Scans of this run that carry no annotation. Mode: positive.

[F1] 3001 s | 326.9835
250.9918 10000
309.3616 1953
308.1952 1191
268.2482 1175
251.7280 1148
281.3250 918
133.1079 827
174.9858 738
123.0422 649
291.2509 598
210.1754 558
224.1178 542
187.1514 538
267.1980 517
195.1528 465
284.3087 414
95.1033 411
162.0163 400
310.1694 377
270.2075 327
243.2299 321
111.0879 320

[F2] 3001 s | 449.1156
363.0249 10000
345.0144 8608
361.0268 5015
343.0164 3855
149.0453 3455
151.0417 3193
362.0267 2788
344.0164 2693
150.0439 967
328.9850 617
227.0410 600
167.0559 568
225.0581 556
169.0518 506
147.0663 496
360.0302 478
113.0598 468
360.2048 449
341.0024 421
189.9664 412
436.8744 378
93.0774 305

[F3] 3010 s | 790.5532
605.6179 10000
604.6642 1622
603.6286 1239
606.2605 354

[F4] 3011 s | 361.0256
221.1555 10000
269.3063 7100
317.3625 5493
305.3332 5410
287.3129 5234
259.2629 4573
193.1772 4075
240.2321 3599
135.1145 3188
207.9013 3130
342.3372 3003
136.8897 2435
149.0464 1938
344.2478 1843
203.1101 1315
79.1050 1268
123.0977 1157
161.1105 1124
167.0909 875
204.2333 872
176.1786 788

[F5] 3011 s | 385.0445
212.2373 10000
157.1021 3286
324.3272 2870
323.3306 2770
367.3361 2139
366.4122 1902
354.3690 1354
151.0087 1325
142.8465 1159
135.9669 1119
274.1383 1106
104.0880 955

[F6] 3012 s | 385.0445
367.3929 10000
324.3741 3245
366.4018 3049
293.2618 2145
157.1784 2142
325.3307 1796
259.3128 1753
310.8436 1702
315.2832 1348
103.1362 1168
368.4341 1147
329.3649 1144
327.0728 1128
321.3394 1123
287.2212 1038
212.2308 958
267.3244 941
191.2032 930
217.2249 925
247.3000 889
231.1651 884
295.2969 834
301.3517 823
342.3909 799
272.1658 748
254.2889 718
341.1248 708
240.1814 690
118.0955 668
177.0929 661
297.3027 631
225.1703 617
340.1150 568
353.3925 536
277.3036 519
125.1103 518

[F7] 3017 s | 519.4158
503.0762 10000
474.5406 8848
459.6600 6898
483.5547 6274
487.5505 5772
500.9930 5647
475.4629 5328
491.6894 5319
476.4465 4945
463.4626 4636
375.0186 4517
481.4794 3819
207.1922 2753
468.9477 2593
503.9420 2537
447.4534 2492
371.7042 2357
318.3450 2307
151.1254 2222
469.9033 2217
464.4685 2183
337.3747 2138
256.2036 2127
293.3487 2059
489.6729 1929
477.5182 1834
209.2343 1789
198.1955 1655
339.3322 1556
261.2728 1470
373.4437 1446

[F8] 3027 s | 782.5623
184.0128 10000
185.0051 1853
723.6419 1384
628.6404 706
186.0376 681
599.7809 324
765.6517 301
262.0475 301

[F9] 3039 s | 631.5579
346.2892 10000
345.2917 6371
290.2325 2031
289.2036 1923
556.6228 1900
347.3358 1790
267.2236 1781
271.2252 1673
272.2483 1587
175.0883 1562
163.0791 1537
268.2262 1493
342.3206 1318
145.0189 1171
341.3011 1127
613.6604 959
201.1652 956
574.6384 955
189.1611 931
161.0384 930
187.1832 906
173.0505 847
215.2176 842
159.0260 821
557.5579 784
328.3862 757
190.1841 751
164.0841 745
202.1665 729
177.2281 714
133.0472 665
327.3378 652
203.1433 638
575.7257 624
147.0018 597
188.0557 593

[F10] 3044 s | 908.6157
649.7188 10000
603.7278 9727
890.8162 5771
524.4712 3726
452.3808 3506
710.1219 3276
629.7020 3208
548.5937 3005
262.1195 2839
791.9973 2830
821.7756 2710
303.2888 2671
675.4211 2617
806.9236 2491
605.7669 2463
668.5856 2421
249.2215 2323
850.6348 2294
729.6738 2166
317.0049 2142
667.9098 2142
848.4053 2115
283.0918 2096
288.1022 1827
566.3741 1820
608.5356 1729
741.7642 1722
539.4733 1561
794.7650 1550
541.5544 1539
349.3113 1536
371.3636 1475
844.7874 1420
838.8399 1396
761.4250 1328
625.6113 1323

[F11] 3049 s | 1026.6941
540.6357 10000
522.6548 3076
864.8661 2644
702.7254 2087
864.1825 1049
1008.9995 797

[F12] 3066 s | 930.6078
483.5147 10000
912.5843 8008
484.4249 7026
832.4920 6992
913.1945 6265
470.4611 6138
870.7535 5171
872.9710 4844
872.1872 4702
750.7817 4053
884.6956 4045
820.7719 3833
806.7922 3706
627.6009 3342
664.6664 3320
867.9739 3086
744.3629 3064
850.7838 2949
778.8388 2881
756.9528 2847
894.8342 2791
783.4554 2769
626.4540 2754
807.6515 2749
405.3228 2678
617.3942 2644
586.5498 2610
878.4424 2515
227.2445 2499
731.3170 2483
343.1009 2433
616.6918 2379
827.7858 2379
896.1519 2284
804.7885 2000
764.7184 1996

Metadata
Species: Homo sapiens
Acquired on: LTQ Orbitrap Velos
Preparation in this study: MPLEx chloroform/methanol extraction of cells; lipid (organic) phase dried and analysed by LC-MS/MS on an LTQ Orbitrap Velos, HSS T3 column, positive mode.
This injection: treatment: icMERS-CoV infection; time: 48 h; method: lipidomics LC-MS/MS, positive mode, HSS T3, LTQ Orbitrap Velos; material: primary lung fibroblasts
Dataset: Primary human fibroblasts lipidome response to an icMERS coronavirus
